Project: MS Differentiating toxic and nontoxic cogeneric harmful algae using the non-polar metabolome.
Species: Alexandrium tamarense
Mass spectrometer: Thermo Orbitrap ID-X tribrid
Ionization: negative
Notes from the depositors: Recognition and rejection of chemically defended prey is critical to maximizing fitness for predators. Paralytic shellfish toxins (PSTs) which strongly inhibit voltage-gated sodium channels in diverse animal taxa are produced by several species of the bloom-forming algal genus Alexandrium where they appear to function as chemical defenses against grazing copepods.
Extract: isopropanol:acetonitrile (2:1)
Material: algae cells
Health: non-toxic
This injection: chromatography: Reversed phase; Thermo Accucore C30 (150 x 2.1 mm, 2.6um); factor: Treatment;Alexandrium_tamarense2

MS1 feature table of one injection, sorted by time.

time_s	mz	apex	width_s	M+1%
222	677.609	2.5e5	9	50
222	817.514	2.4e5	4	-
222	649.614	2.3e5	10	-
222	664.516	1.9e5	5	53
222	719.619	1.8e5	10	-
222	311.296	1.7e5	4	-
222	647.598	1.7e5	8	61
222	863.600	1.2e5	7	-
222	708.623	1.2e5	9	-
222	781.508	1.2e5	6	-
223	746.469	7.2e5	4	-
223	621.546	5.8e5	9	42
223	686.477	4.5e5	5	48
223	746.506	3.6e5	4	47
223	651.557	2.9e5	9	-
223	605.551	2.9e5	9	59
223	749.515	2.0e5	4	43
223	649.541	1.6e5	11	-
223	969.756	1.6e5	3	69
223	709.599	1.5e5	11	-
223	653.572	1.3e5	11	-
223	423.007	1.2e5	11	-
224	1239.652	4.5e5	4	64
224	521.459	4.4e5	9	-
224	695.526	3.9e5	4	41
224	509.459	3.3e5	7	31
224	579.499	2.7e5	9	47
224	691.588	2.6e5	9	-
224	663.593	2.2e5	11	-
224	721.635	1.8e5	11	-
224	549.490	1.6e5	9	-
224	695.631	1.6e5	3	-
224	323.013	1.3e5	12	-
224	791.678	1.2e5	10	-
224	608.246	1.2e5	2	-
224	902.637	1.2e5	10	-
224	805.656	1.2e5	10	-
224	467.411	5.8e5	5	-
224	679.588	3.1e5	10	-
224	833.554	2.0e5	4	-
224	861.498	1.5e5	3	-
224	1161.636	1.5e5	3	-
224	720.623	1.4e5	8	-
224	1125.658	1.3e5	2	-
225	439.416	4.3e5	11	-
225	842.579	4.2e5	6	59
225	715.500	3.5e5	4	42
225	749.630	2.1e5	7	-
225	679.624	1.5e5	9	-
225	968.684	1.5e5	7	73
225	355.019	1.2e5	14	-
225	777.661	1.2e5	11	-
225	695.583	1.2e5	9	-
225	688.516	7.7e5	3	46
225	507.443	7.5e5	4	34
225	481.427	5.4e5	9	-
225	451.416	3.9e5	8	34
225	649.577	3.6e5	9	53
225	693.471	3.4e5	4	40
225	299.099	3.1e5	11	-
225	816.519	2.6e5	4	40
225	647.537	2.4e5	4	49
225	563.504	1.8e5	10	-
225	887.514	1.7e5	3	48
225	1009.611	1.5e5	3	67
225	1139.621	1.3e5	3	-
225	593.551	1.2e5	9	-
225	821.652	1.2e5	11	-
226	789.516	3.3e5	4	59
226	748.498	2.9e5	3	51
226	495.443	2.0e5	9	-
226	709.526	1.8e5	6	-
226	523.474	1.7e5	9	-
226	633.546	1.4e5	10	56
226	705.604	1.4e5	11	-
226	670.482	1.3e5	2	-
226	698.468	6.8e5	3	-
226	607.567	5.3e5	3	52
226	453.432	2.6e5	3	44
226	859.667	2.2e5	5	64
226	765.516	2.1e5	4	-
226	637.577	1.9e5	6	41
226	634.505	1.7e5	4	52
226	766.519	1.7e5	3	-
226	907.635	1.4e5	3	-
226	1027.584	1.4e5	2	-
226	291.008	1.3e5	34	-
226	875.562	1.3e5	3	-
226	779.641	1.3e5	12	54
226	857.651	1.2e5	5	-
226	553.511	1.2e5	4	-
227	649.468	7.7e5	4	43
227	776.545	2.7e5	3	51
227	647.433	1.8e5	2	-
227	905.544	1.6e5	4	55
227	763.646	1.2e5	11	-
228	912.582	5.6e5	9	61
228	1455.055	4.0e5	3	96
228	1759.192	1.2e5	3	-
228	1897.245	1.4e5	6	125
